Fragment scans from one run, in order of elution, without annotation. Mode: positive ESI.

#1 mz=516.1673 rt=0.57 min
masses = [297.0583,243.1025,242.0999,185.0422,135.0069,112.0382]
heights = [0.17,0.12,1.00,0.10,0.05,0.04]

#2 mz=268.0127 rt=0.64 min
masses = [263.0071,244.9967,219.0177,205.0020,201.0069,186.9914,173.0121,155.0016,130.9818,116.9662]
heights = [1.00,0.74,0.63,0.27,0.43,0.44,0.68,0.35,0.49,0.19]

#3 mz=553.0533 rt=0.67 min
masses = [365.0182,299.0445,281.0331,263.0113,244.9969,219.0211,215.0228,201.0067,197.0121,166.0497]
heights = [0.85,0.26,0.25,0.54,0.39,0.49,1.00,0.29,0.26,0.28]

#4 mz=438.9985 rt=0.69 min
masses = [282.9923,268.9768,264.9819,250.9666,239.0028,220.9923,196.9924,144.9975,130.9819,116.9662]
heights = [0.61,0.17,0.72,0.23,0.18,0.15,0.25,1.00,0.44,0.15]

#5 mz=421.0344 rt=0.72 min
masses = [379.1479,302.9828,251.0145,234.0100,233.0038,207.0277,189.0159,179.0318,153.0203,139.0037]
heights = [0.09,0.08,0.31,0.09,1.00,0.45,0.16,0.16,0.17,0.13]

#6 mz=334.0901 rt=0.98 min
masses = [334.0895,172.0393,139.0394,138.0643,137.0596,127.0403]
heights = [1.00,0.02,0.01,0.02,0.19,0.01]

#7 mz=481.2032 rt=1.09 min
masses = [481.2036,320.1544,319.1510,319.1154,303.1324,302.1237,278.1328,277.1291,259.1185,140.0698]
heights = [0.26,0.21,1.00,0.04,0.07,0.33,0.13,0.66,0.07,0.05]

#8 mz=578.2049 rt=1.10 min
masses = [205.0973,189.0742,188.0706,146.0601]
heights = [0.29,0.14,1.00,0.23]

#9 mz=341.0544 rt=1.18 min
masses = [341.0552,319.0292,313.0590,237.0281,219.0177,179.0676,170.9966,161.0807,143.0704,98.9754]
heights = [0.25,0.10,0.20,1.00,0.83,0.12,0.11,0.20,0.15,0.17]

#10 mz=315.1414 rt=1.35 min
masses = [315.1407,232.9308,226.0207,216.1267,176.0926,159.0676,115.0399,102.0924,86.0974,84.0817]
heights = [1.00,0.02,0.07,0.43,0.12,0.10,0.02,0.06,0.08,0.02]

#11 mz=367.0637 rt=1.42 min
masses = [267.0098,207.0659,205.0502,205.0137,193.0162,185.0421,171.1033,147.0452,130.0878,101.0608]
heights = [0.05,0.20,0.06,0.05,0.06,1.00,0.06,0.07,0.14,0.06]

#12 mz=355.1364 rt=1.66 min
masses = [355.1363,194.0449,193.1433,193.0862,177.0563,166.0522,130.0516,121.0286,117.0911,84.0452]
heights = [1.00,0.54,0.11,0.09,0.07,0.09,0.08,0.22,0.17,0.08]

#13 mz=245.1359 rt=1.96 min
masses = [245.1358,132.1019,124.0869,87.0997,86.0965]
heights = [1.00,0.01,0.01,0.01,0.11]

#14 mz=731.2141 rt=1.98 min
masses = [212.0554,196.0605,194.0448,179.0533,178.0499,166.0500,150.0550]
heights = [0.08,0.26,0.22,0.11,1.00,0.19,0.11]

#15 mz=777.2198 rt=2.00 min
masses = [242.0658,225.0592,224.0554,212.0553,196.0604,195.0482,194.0448,181.0369,167.0534,166.0499]
heights = [0.21,0.12,0.98,0.38,0.59,0.11,1.00,0.12,0.08,0.92]

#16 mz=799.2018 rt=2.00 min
masses = [427.1040,426.1007,396.0901,231.0475,203.0526,191.0552,186.0455,185.0421]
heights = [0.21,1.00,0.14,0.53,0.18,0.16,0.07,0.89]

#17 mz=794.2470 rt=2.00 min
masses = [243.0690,242.0658,225.0592,224.0554,212.0553,197.0639,196.0604,194.0448,181.0369,166.0499]
heights = [0.06,0.48,0.13,1.00,0.11,0.06,0.62,0.19,0.11,0.18]

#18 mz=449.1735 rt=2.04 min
masses = [287.1464,287.0555,242.0663,224.0556,215.1254,196.0603,194.0447,166.0500,138.0550,110.0603]
heights = [0.35,0.29,0.13,0.44,0.08,0.27,0.09,1.00,0.56,0.16]

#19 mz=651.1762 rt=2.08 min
masses = [426.1019,338.0927,337.0892,337.0529,231.0477,203.0558,185.0422,175.0387]
heights = [0.28,0.22,1.00,0.04,0.12,0.05,0.27,0.06]

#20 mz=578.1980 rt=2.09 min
masses = [578.1931,343.1489,342.1451,325.1180,214.0712,204.0850,203.0816,157.0762,140.0707,130.0651]
heights = [0.05,0.07,0.25,0.12,0.08,0.16,1.00,0.27,0.08,0.05]

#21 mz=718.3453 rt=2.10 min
masses = [495.2870,494.2839,493.2809,464.2539,265.0857,251.0701,229.2024,155.1180,98.0964]
heights = [0.05,0.37,1.00,0.05,0.18,0.07,0.07,0.10,0.05]

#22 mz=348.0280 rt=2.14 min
masses = [307.0008,265.9745,255.9902,239.9959,237.9797,221.9850,212.0013,209.9849,181.9900,151.9794]
heights = [0.22,0.34,0.44,0.40,0.27,0.19,0.18,1.00,0.40,0.15]

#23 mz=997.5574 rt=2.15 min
masses = [505.2808,494.2838,493.2808,464.2541,265.0856,251.0700,229.2024,155.1180,98.0964]
heights = [0.09,0.32,1.00,0.05,0.15,0.05,0.05,0.08,0.04]

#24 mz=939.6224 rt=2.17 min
masses = [904.2784,775.8310,746.8676,515.2666,493.2906,484.0757,449.1985,435.2251,287.1458,163.8174]
heights = [0.06,0.08,0.06,0.17,0.34,0.12,0.43,0.12,1.00,0.06]

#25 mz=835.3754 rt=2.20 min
masses = [495.2891,494.2841,493.2809,464.2556,265.0859,251.0699,229.2059,155.1178,98.0966]
heights = [0.04,0.36,1.00,0.06,0.14,0.06,0.06,0.09,0.05]

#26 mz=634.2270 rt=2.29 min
masses = [216.0635,210.0846,209.0809,198.0526,181.0859,177.0547,153.0911,149.0598,121.0648,93.0335]
heights = [0.26,0.16,1.00,0.10,0.27,0.33,0.13,0.36,0.12,0.10]

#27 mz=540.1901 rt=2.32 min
masses = [210.0843,209.0809,181.0859,177.0546,153.0910,149.0598,125.0597,121.0648,106.0414,93.0335]
heights = [0.13,1.00,0.32,0.36,0.15,0.40,0.07,0.16,0.09,0.13]

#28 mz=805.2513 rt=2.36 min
masses = [226.0710,225.0623,224.0554,197.0638,196.0604,194.0448,181.0369,167.0534,166.0499,153.0546]
heights = [0.07,0.07,0.17,0.08,0.70,0.23,0.11,0.09,1.00,0.06]

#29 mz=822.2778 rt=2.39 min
masses = [256.0814,226.0711,225.0618,224.0555,197.0639,196.0605,194.0448,181.0369,166.0500,153.0546]
heights = [0.27,0.08,0.11,0.39,0.10,1.00,0.12,0.13,0.35,0.07]

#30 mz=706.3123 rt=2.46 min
masses = [403.1386,385.1349,375.1445,357.1331,327.1221,233.0804,209.0841,177.0546,140.0683,127.0389]
heights = [0.49,0.19,1.00,0.26,0.19,0.29,0.24,0.24,0.47,0.33]

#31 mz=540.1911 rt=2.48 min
masses = [210.0843,209.0809,181.0860,177.0547,153.0910,149.0598,125.0598,121.0649,106.0414,93.0335]
heights = [0.12,1.00,0.30,0.38,0.13,0.41,0.07,0.15,0.08,0.12]

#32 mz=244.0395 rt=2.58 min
masses = [221.0266,216.0184,199.0135,198.0073,197.0152,179.9969,169.0877,123.0820,121.1024,86.0973]
heights = [0.07,0.18,0.06,1.00,0.07,0.24,0.04,0.06,0.06,0.05]

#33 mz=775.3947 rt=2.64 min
masses = [775.3916,655.3465,275.1738,204.1020,203.1210,148.0491,147.0441,129.1400,119.0505,112.1120]
heights = [0.45,0.08,0.10,0.23,0.08,0.07,1.00,0.11,0.06,0.13]

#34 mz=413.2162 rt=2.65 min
masses = [413.2222,329.0960,289.1046,253.1449,252.1287,251.1253,251.1008,105.0701,104.9924]
heights = [0.30,0.10,0.20,0.05,0.17,1.00,0.06,0.04,0.07]

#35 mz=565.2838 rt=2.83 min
masses = [565.2838,404.2340,404.0641,403.2302,403.0599,385.0564,332.2118,331.2089]
heights = [0.44,0.22,0.07,1.00,0.21,0.04,0.08,0.42]

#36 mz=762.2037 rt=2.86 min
masses = [422.0743,421.0698,405.0671,404.0624,403.0595,403.0115,385.0500,357.0551]
heights = [0.11,0.42,0.05,0.24,1.00,0.04,0.12,0.08]

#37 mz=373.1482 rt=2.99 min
masses = [373.1472,295.0210,203.0547,194.0447,167.0715,166.0525,138.0568,137.0613,90.9775,85.0291]
heights = [1.00,0.02,0.02,0.18,0.02,0.15,0.02,0.02,0.02,0.02]

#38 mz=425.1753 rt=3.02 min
masses = [323.0944,265.1443,263.1274,261.1313,232.9284,218.0848,147.0439,120.0821,117.0923,90.9771]
heights = [0.08,0.16,0.10,0.19,0.29,0.15,1.00,0.17,0.20,0.08]

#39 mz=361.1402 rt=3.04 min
masses = [302.1219,301.1174,301.0868,288.0914,274.1082,273.1273,270.1012,269.0958,241.0974,214.0531]
heights = [0.22,1.00,0.05,0.05,0.05,0.12,0.04,0.11,0.16,0.10]

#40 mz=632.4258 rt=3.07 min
masses = [426.3207,425.3095,251.1882,233.1792,176.1383,175.1331,140.0684,118.0954,117.0911,115.0763]
heights = [0.11,0.29,0.06,0.15,0.05,0.45,0.21,0.06,1.00,0.05]

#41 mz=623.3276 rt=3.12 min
masses = [623.3264,552.3130,551.3040,462.2757,461.2718,390.2542,389.2515]
heights = [1.00,0.05,0.19,0.25,1.00,0.18,0.65]

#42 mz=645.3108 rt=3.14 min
masses = [645.3088,527.9214,483.2631,131.0703,119.1253,103.0764]
heights = [1.00,0.02,0.09,0.21,0.02,0.03]

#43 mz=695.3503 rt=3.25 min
masses = [695.3473,652.3593,651.3560,610.3514,609.3435,447.3002,372.7244,302.7694,140.0695]
heights = [0.66,0.42,1.00,0.06,0.32,0.18,0.04,0.04,0.06]

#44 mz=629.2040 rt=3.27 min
masses = [432.1135,404.1229,240.0321,194.0923,193.0860,162.0643,161.0599,133.0664,127.0405,105.0709]
heights = [0.20,0.04,0.19,0.16,1.00,0.05,0.94,0.13,0.10,0.11]

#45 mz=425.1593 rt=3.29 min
masses = [425.1572,337.0394,301.1511,250.9407,232.9320,220.9363,147.0449,121.1020,120.0820,90.9772]
heights = [1.00,0.03,0.03,0.08,0.15,0.08,0.04,0.04,0.04,0.07]

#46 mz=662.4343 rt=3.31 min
masses = [483.3525,447.3470,291.2168,251.1853,233.1749,176.1365,175.1331,118.0944,117.0911,115.0755]
heights = [0.13,0.08,0.05,0.05,0.19,0.05,0.46,0.07,1.00,0.08]

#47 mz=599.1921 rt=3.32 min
masses = [402.1009,210.0222,194.0895,193.0860,181.0321,162.0633,161.0599,133.0648,105.0700]
heights = [0.14,0.11,0.13,0.95,0.10,0.10,1.00,0.18,0.08]

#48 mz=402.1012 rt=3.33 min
masses = [374.1093,331.2157,250.9409,233.0838,232.9318,210.0221,205.0893,182.0288,181.0319,161.0609]
heights = [0.05,0.14,0.06,0.07,0.19,1.00,0.06,0.06,0.83,0.05]

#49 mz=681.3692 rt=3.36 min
masses = [681.3693,610.3607,609.3463,520.3166,519.3145,448.3048,447.2927]
heights = [1.00,0.11,0.38,0.28,0.71,0.13,0.51]

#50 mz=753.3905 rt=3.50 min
masses = [753.3890,711.4200,710.4031,709.3997,668.4000,667.3997,649.3855,533.3408,505.3379,184.0756]
heights = [0.89,0.09,0.52,1.00,0.10,0.27,0.12,0.10,0.08,0.06]

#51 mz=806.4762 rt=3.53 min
masses = [483.3618,447.3522,233.1786,175.1329,145.0513,127.0406,117.0911,115.0766,103.0403,85.0291]
heights = [0.09,0.09,0.26,0.43,0.08,0.28,1.00,0.08,0.17,0.08]

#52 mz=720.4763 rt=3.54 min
masses = [541.3948,447.3468,291.2167,233.1747,176.1369,175.1330,140.0700,118.0958,117.0911,115.0754]
heights = [0.06,0.06,0.05,0.17,0.05,0.45,0.05,0.06,1.00,0.10]

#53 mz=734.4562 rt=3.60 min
masses = [447.3481,189.1121,132.0738,131.0704,117.0911,103.0754]
heights = [0.04,0.06,0.06,1.00,0.11,0.14]

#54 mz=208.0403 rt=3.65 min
masses = [166.0500,162.0074,149.0599,143.9969,125.9863,120.9809,102.9703,84.9599]
heights = [0.15,0.04,0.05,0.37,0.14,0.08,0.22,1.00]

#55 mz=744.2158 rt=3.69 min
masses = [195.0526,181.0497,167.0540,166.0501,148.0474,147.0442,123.0455,122.0615,119.0495,110.0613]
heights = [0.06,0.23,0.11,1.00,0.10,0.94,0.05,0.04,0.06,0.05]

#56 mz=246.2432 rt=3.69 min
masses = [246.2428,212.0331,125.0919,124.0870,88.0766]
heights = [0.65,0.07,0.04,1.00,0.04]

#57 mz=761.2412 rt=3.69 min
masses = [383.1556,195.0552,194.0449,184.0761,181.0498,167.0541,166.0500,148.0475,147.0442,123.0454]
heights = [0.09,0.06,0.09,0.12,0.23,0.10,1.00,0.10,0.93,0.06]

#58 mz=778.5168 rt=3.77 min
masses = [447.3484,233.1754,184.0735,176.1392,175.1330,147.0458,118.0960,117.0911,115.0755,99.0816]
heights = [0.10,0.12,0.16,0.06,0.45,0.08,0.06,1.00,0.15,0.06]

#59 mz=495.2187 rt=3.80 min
masses = [495.2209,383.2511,334.1706,333.1671,333.1309,331.0811,109.1027]
heights = [0.51,0.08,0.20,1.00,0.06,0.28,0.09]

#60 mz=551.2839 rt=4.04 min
masses = [551.2825,492.8771,431.0183,184.0763,147.0460,140.0690,104.1078,83.0866]
heights = [1.00,0.04,0.04,0.16,0.14,0.04,0.04,0.03]

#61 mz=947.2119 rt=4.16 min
masses = [553.1015,419.0672,293.0329,287.0476,275.0221,269.0375,243.0208,201.0102,177.0549,109.0297]
heights = [0.51,0.40,0.38,0.23,0.39,0.29,0.20,0.24,1.00,0.29]

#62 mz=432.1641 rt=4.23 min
masses = [387.1340,386.1312,381.1250,368.1212,365.1146,364.1177,363.1152,363.0732,345.1113,105.0700]
heights = [0.06,0.26,0.13,0.06,0.05,0.17,1.00,0.05,0.10,0.05]

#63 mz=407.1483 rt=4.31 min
masses = [393.1705,289.8223,220.9382,216.0745,215.0678,185.0586,184.0496,112.9256,90.9772,80.9484]
heights = [0.05,0.05,0.07,0.08,1.00,0.20,0.41,0.04,0.09,0.10]

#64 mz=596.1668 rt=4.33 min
masses = [575.1544,574.1642,573.1500,556.1541,555.1523,404.9691,177.1138,147.0464,133.0870,89.0605]
heights = [0.09,0.26,1.00,0.09,0.39,0.07,0.10,0.21,0.08,0.07]

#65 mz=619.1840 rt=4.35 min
masses = [575.1498,574.1536,573.1504,557.1433,556.1435,555.1395,537.1274,493.1920,404.9621,386.9519]
heights = [0.14,0.30,1.00,0.06,0.12,0.39,0.06,0.06,0.08,0.07]

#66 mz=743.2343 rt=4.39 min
masses = [415.1389,387.1439,233.0809,201.0549,181.0496,167.0704,148.0475,147.0442,119.0492,107.0492]
heights = [0.24,0.23,0.15,0.10,0.30,0.37,0.09,1.00,0.12,0.09]

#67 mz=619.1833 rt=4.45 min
masses = [575.1494,574.1544,573.1505,557.1367,556.1443,555.1403,537.1271,493.1927,404.9617,386.9508]
heights = [0.11,0.35,1.00,0.06,0.14,0.45,0.07,0.06,0.08,0.06]

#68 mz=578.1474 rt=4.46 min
masses = [575.1565,574.1639,573.1509,556.1483,555.1410,386.9576,383.1542,177.0549,147.0455,145.0288]
heights = [0.09,0.23,1.00,0.09,0.44,0.09,0.15,0.66,0.16,0.32]

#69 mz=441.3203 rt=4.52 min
masses = [441.3182,438.7687,349.8009,318.8952,232.9312,147.0459,131.1410,123.1183,105.1003,90.9775]
heights = [1.00,0.07,0.07,0.07,0.11,0.13,0.07,0.09,0.07,0.11]

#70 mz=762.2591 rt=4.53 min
masses = [575.5088,384.1596,383.1501,231.0514,148.0475,147.0442,120.9675,119.0504,103.0398]
heights = [0.07,0.08,0.22,0.06,0.12,1.00,0.06,0.09,0.06]

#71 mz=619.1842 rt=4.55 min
masses = [575.1499,574.1542,573.1505,557.1464,556.1423,555.1403,537.1439,493.2008,386.9575,287.0578]
heights = [0.19,0.33,1.00,0.05,0.22,0.60,0.06,0.10,0.10,0.06]

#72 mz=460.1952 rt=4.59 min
masses = [415.1659,414.1625,409.1574,396.1513,393.1468,392.1497,391.1465,373.1359]
heights = [0.09,0.31,0.16,0.05,0.05,0.20,1.00,0.10]

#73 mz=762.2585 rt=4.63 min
masses = [575.5147,384.1547,383.1490,184.0747,167.0716,164.0096,148.0487,147.0441,120.9668,119.0501]
heights = [0.27,0.16,0.77,0.17,0.10,0.11,0.07,1.00,0.17,0.10]

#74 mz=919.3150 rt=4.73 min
masses = [574.2258,573.2133,245.0849,207.0686,167.0704,161.0620,148.0493,147.0442,119.0493,91.0551]
heights = [0.08,0.20,0.09,0.11,0.13,0.10,0.11,1.00,0.16,0.08]

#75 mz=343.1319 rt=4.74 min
masses = [343.1319,313.1067,297.1233,251.0824,150.0573,147.0463,133.0495,132.0445,131.0508,95.0169]
heights = [0.81,0.38,0.18,0.16,0.07,0.10,0.09,1.00,0.08,0.07]

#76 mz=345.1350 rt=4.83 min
masses = [345.1331,314.1115,313.1064,295.1001,285.1156,267.1068,253.0890,213.1158,191.0705,131.0491]
heights = [0.22,0.33,1.00,0.12,0.10,0.07,0.10,0.10,0.15,0.15]

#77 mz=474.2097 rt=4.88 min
masses = [429.1819,428.1786,423.1724,407.1620,406.1652,405.1622,387.1518,119.0857]
heights = [0.05,0.19,0.15,0.05,0.23,1.00,0.15,0.05]

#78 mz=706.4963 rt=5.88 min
masses = [663.4534,608.3943,607.3909,552.3312,551.3282,496.2688,495.2657,440.2065,439.2031,383.1407]
heights = [0.29,0.18,0.47,0.17,0.49,0.31,1.00,0.15,0.53,0.28]

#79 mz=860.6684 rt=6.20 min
masses = [447.3469,177.1152,133.0880,125.0980,117.0927,102.0690,97.1026,89.0609,87.0453,85.1024]
heights = [0.05,0.17,0.53,0.07,0.13,0.05,0.07,1.00,0.16,0.16]

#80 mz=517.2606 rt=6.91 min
masses = [517.2601,511.2731,502.2472,489.2348,488.2209,272.1154,235.8528,160.1199]
heights = [1.00,0.01,0.01,0.04,0.10,0.01,0.01,0.01]

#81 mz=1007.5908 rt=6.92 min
masses = [941.6102,940.6055,939.6032,683.3613,659.3602,521.3181,497.3156,406.1922,405.1422,347.1003]
heights = [0.16,0.73,1.00,0.26,0.18,0.09,0.05,0.05,0.10,0.09]

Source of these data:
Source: Zea mays with Bacillus subtilis
MS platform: Q-Exactive
Preparation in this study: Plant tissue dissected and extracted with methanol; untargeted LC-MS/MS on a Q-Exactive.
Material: corn plant tissue
Treatment: Bacillus subtilis inoculation
Extract: methanol
Title: Corn-Bacillus Interaction V
Keywords: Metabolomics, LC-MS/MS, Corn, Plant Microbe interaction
